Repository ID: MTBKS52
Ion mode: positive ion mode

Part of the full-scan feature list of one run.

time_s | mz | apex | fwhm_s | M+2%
1034 | 147.933 | 1.2e1 | 8 | -
1034 | 506.476 | 1.1e1 | 5 | -
1035 | 552.562 | 3.3e1 | 7 | -
1035 | 602.563 | 2.3e1 | 3 | -
1035 | 588.540 | 2.1e1 | 3 | -
1035 | 551.541 | 1.8e1 | 11 | -
1035 | 554.375 | 4.4e1 | 5 | -
1035 | 355.286 | 3.3e1 | 13 | -
1035 | 658.640 | 2.3e1 | 8 | -
1035 | 666.700 | 2.2e1 | 6 | -
1035 | 442.302 | 1.1e1 | 4 | -
1035 | 617.567 | 9.1e0 | 5 | -
1036 | 182.193 | 3.5e1 | 5 | -
1036 | 399.306 | 3.0e1 | 7 | -
1036 | 566.569 | 2.9e1 | 4 | -
1036 | 619.443 | 1.6e1 | 6 | -
1036 | 547.488 | 1.0e1 | 5 | -
1036 | 146.985 | 4.6e1 | 24 | -
1036 | 102.128 | 4.3e1 | 17 | -
1036 | 621.626 | 2.0e1 | 4 | -
1036 | 605.600 | 1.5e1 | 4 | -
1036 | 182.983 | 1.3e1 | 5 | -
1037 | 690.697 | 1.5e1 | 4 | -
1037 | 487.367 | 3.5e1 | 9 | -
1037 | 265.969 | 2.7e1 | 2 | -
1037 | 538.540 | 2.7e1 | 6 | -
1037 | 520.485 | 1.9e1 | 4 | -
1037 | 515.400 | 1.3e1 | 5 | -
1038 | 507.862 | 1.6e1 | 4 | -
1038 | 124.088 | 1.3e1 | 12 | -
1038 | 523.519 | 1.2e1 | 4 | -
1038 | 642.639 | 1.1e1 | 4 | -
1038 | 555.584 | 7.0e0 | 4 | -
1038 | 592.590 | 4.3e1 | 8 | -
1038 | 636.651 | 2.9e1 | 6 | -
1038 | 630.612 | 2.3e1 | 7 | -
1038 | 525.522 | 1.3e1 | 7 | -
1039 | 548.512 | 2.1e1 | 5 | -
1039 | 406.336 | 1.3e1 | 5 | -
1039 | 650.660 | 2.6e1 | 5 | -
1039 | 576.391 | 2.3e1 | 5 | -
1039 | 217.110 | 2.2e1 | 6 | -
1039 | 954.697 | 2.0e1 | 4 | -
1040 | 909.657 | 4.5e1 | 4 | -
1040 | 664.680 | 2.2e1 | 5 | -
1040 | 575.407 | 2.1e1 | 4 | -
1040 | 149.935 | 1.2e1 | 8 | -
1040 | 563.542 | 1.0e1 | 4 | -
1040 | 589.554 | 1.0e1 | 4 | -
1040 | 645.596 | 9.1e0 | 4 | -
1040 | 634.639 | 2.3e1 | 4 | -
1040 | 524.521 | 2.1e1 | 6 | -
1040 | 708.485 | 7.1e0 | 2 | -
1041 | 621.433 | 1.8e1 | 5 | -
1041 | 512.517 | 1.6e1 | 6 | -
1041 | 569.588 | 1.2e1 | 4 | -
1041 | 716.729 | 8.1e0 | 4 | -
1041 | 582.605 | 2.8e1 | 9 | -
1041 | 610.631 | 2.7e1 | 5 | -
1041 | 534.500 | 1.7e1 | 8 | -
1041 | 666.680 | 1.1e1 | 3 | -
1041 | 112.013 | 8.0e0 | 5 | -
1042 | 399.316 | 3.2e1 | 8 | -
1042 | 596.613 | 3.0e1 | 5 | -
1042 | 574.538 | 2.4e1 | 3 | -
1042 | 866.636 | 2.0e1 | 5 | -
1042 | 572.537 | 1.8e1 | 3 | -
1042 | 602.580 | 1.5e1 | 3 | -
1042 | 554.386 | 1.5e1 | 3 | -
1042 | 585.501 | 9.1e0 | 4 | -
1042 | 608.612 | 4.1e1 | 7 | -
1042 | 604.589 | 2.9e1 | 10 | -
1042 | 621.619 | 2.3e1 | 6 | -
1042 | 508.492 | 1.8e1 | 7 | -
1042 | 136.020 | 9.1e0 | 5 | -
1042 | 415.230 | 6.1e0 | 5 | -
1043 | 352.367 | 4.7e1 | 4 | -
1043 | 566.564 | 3.8e1 | 3 | -
1043 | 487.360 | 2.2e1 | 4 | -
1043 | 628.599 | 1.4e1 | 5 | -
1043 | 301.161 | 9.1e0 | 3 | -
1043 | 606.600 | 3.3e1 | 11 | -
1043 | 650.663 | 2.7e1 | 4 | -
1043 | 554.562 | 2.5e1 | 9 | -
1043 | 577.558 | 1.5e1 | 3 | -
1043 | 685.421 | 1.2e1 | 6 | -
1043 | 112.088 | 1.1e1 | 8 | -
1043 | 469.923 | 8.1e0 | 4 | -
1044 | 520.493 | 1.8e1 | 3 | -
1044 | 575.438 | 1.7e1 | 5 | -
1044 | 561.504 | 1.2e1 | 6 | -
1044 | 500.521 | 8.1e0 | 6 | -
1044 | 340.353 | 6.1e0 | 3 | -
1044 | 592.583 | 3.3e1 | 4 | -
1044 | 355.292 | 1.8e1 | 4 | -
1044 | 415.230 | 6.1e0 | 5 | -
1045 | 646.637 | 2.2e1 | 4 | -
1045 | 638.660 | 1.9e1 | 12 | -
1045 | 484.490 | 1.0e1 | 5 | -
1045 | 733.546 | 4.1e1 | 3 | -
1045 | 734.572 | 2.2e1 | 2 | -
1045 | 536.526 | 2.1e1 | 11 | -
1045 | 595.605 | 1.7e1 | 6 | -
1045 | 583.605 | 1.3e1 | 5 | -
1045 | 512.533 | 1.2e1 | 6 | -
1045 | 569.846 | 6.1e0 | 4 | -
1046 | 578.571 | 3.8e1 | 10 | -
1046 | 554.572 | 2.6e1 | 7 | -
1046 | 630.619 | 1.2e1 | 4 | -
1046 | 576.542 | 2.7e1 | 9 | -
1047 | 564.562 | 2.9e1 | 7 | -
1047 | 393.303 | 1.4e1 | 9 | -
1047 | 608.619 | 3.3e1 | 5 | -
1047 | 391.292 | 1.2e1 | 4 | -
1047 | 414.300 | 8.4e0 | 3 | -
1048 | 552.555 | 2.7e1 | 9 | -
1048 | 648.660 | 2.4e1 | 7 | -
1048 | 579.567 | 1.8e1 | 3 | -
1048 | 359.238 | 1.6e1 | 8 | -
1048 | 592.592 | 3.5e1 | 8 | -
1048 | 668.594 | 1.1e1 | 4 | -
1048 | 482.494 | 1.1e1 | 4 | -
1048 | 484.501 | 9.8e0 | 4 | -
1048 | 362.923 | 8.1e0 | 5 | -
1048 | 543.447 | 8.1e0 | 6 | -
1049 | 581.600 | 1.7e1 | 5 | -
1049 | 526.546 | 1.7e1 | 7 | -
1049 | 537.511 | 1.5e1 | 5 | -
1049 | 429.307 | 9.1e0 | 3 | -
1049 | 566.568 | 3.3e1 | 5 | -
1049 | 564.556 | 3.0e1 | 9 | -
1049 | 568.582 | 2.5e1 | 6 | -
1049 | 630.600 | 2.1e1 | 6 | -
1050 | 273.170 | 5.1e1 | 11 | -
1050 | 129.991 | 2.1e1 | 17 | -
1050 | 536.518 | 2.0e1 | 3 | -
1050 | 136.024 | 9.4e0 | 9 | -
1050 | 613.554 | 9.1e0 | 3 | -
1050 | 540.553 | 2.3e1 | 7 | -
1050 | 550.544 | 2.1e1 | 2 | -
1050 | 141.962 | 1.9e1 | 4 | -
1050 | 616.596 | 1.9e1 | 8 | -
1050 | 609.615 | 1.4e1 | 5 | -
1050 | 553.569 | 1.4e1 | 7 | -
1050 | 647.615 | 1.2e1 | 4 | -
1050 | 124.093 | 9.1e0 | 4 | -
1050 | 492.441 | 9.1e0 | 5 | -
1051 | 579.555 | 1.9e1 | 3 | -
1051 | 147.933 | 1.2e1 | 7 | -
1051 | 522.499 | 1.5e1 | 6 | -
1051 | 617.572 | 1.1e1 | 4 | -
1051 | 532.502 | 1.0e1 | 4 | -
1051 | 656.612 | 1.0e1 | 3 | -
1051 | 170.103 | 9.6e0 | 4 | -
1051 | 479.462 | 6.1e0 | 4 | -
1052 | 666.690 | 1.7e1 | 7 | -
1052 | 549.523 | 9.1e0 | 3 | -
1052 | 184.985 | 8.1e0 | 4 | -
1052 | 691.714 | 7.1e0 | 3 | -
1052 | 594.598 | 3.5e1 | 6 | -
1052 | 102.092 | 1.0e1 | 4 | -
1053 | 538.545 | 3.4e1 | 7 | -
1053 | 684.669 | 1.0e1 | 4 | -
1053 | 622.617 | 3.3e1 | 6 | -
1053 | 646.636 | 2.0e1 | 5 | -
1053 | 689.695 | 8.5e0 | 3 | -
1053 | 603.576 | 7.1e0 | 4 | -
1054 | 215.130 | 2.2e1 | 4 | -
1054 | 672.643 | 1.9e1 | 4 | -
1054 | 607.599 | 1.7e1 | 5 | -
1054 | 665.679 | 7.1e0 | 5 | -
1054 | 265.969 | 4.4e1 | 7 | -
1054 | 273.174 | 4.1e1 | 8 | -
1054 | 636.654 | 2.9e1 | 6 | -
1054 | 632.625 | 2.7e1 | 7 | -
1054 | 574.542 | 1.9e1 | 7 | -
1054 | 658.636 | 1.7e1 | 6 | -
1055 | 129.987 | 2.9e1 | 6 | -
1055 | 680.727 | 1.1e1 | 6 | -
1055 | 720.730 | 7.1e0 | 4 | -
1055 | 602.568 | 2.4e1 | 7 | -
1055 | 406.330 | 1.8e1 | 5 | -
1055 | 534.504 | 1.7e1 | 3 | -
1055 | 157.087 | 1.0e1 | 5 | -
1056 | 578.574 | 3.3e1 | 9 | -
1056 | 580.587 | 3.1e1 | 3 | -
1056 | 570.484 | 1.3e1 | 4 | -
1056 | 508.933 | 8.1e0 | 5 | -
1056 | 469.930 | 3.6e1 | 11 | -
1056 | 618.596 | 2.7e1 | 14 | -
1056 | 147.991 | 1.9e1 | 6 | -
1056 | 586.539 | 1.4e1 | 5 | -
1057 | 413.271 | 2.7e1 | 7 | -
1057 | 595.593 | 2.1e1 | 6 | -
1057 | 606.601 | 2.9e1 | 5 | -
1057 | 294.937 | 1.2e1 | 3 | -
1058 | 634.886 | 4.1e1 | 4 | -
1058 | 145.987 | 2.9e1 | 7 | -
1058 | 802.798 | 1.9e1 | 3 | -
1058 | 628.572 | 1.5e1 | 4 | -
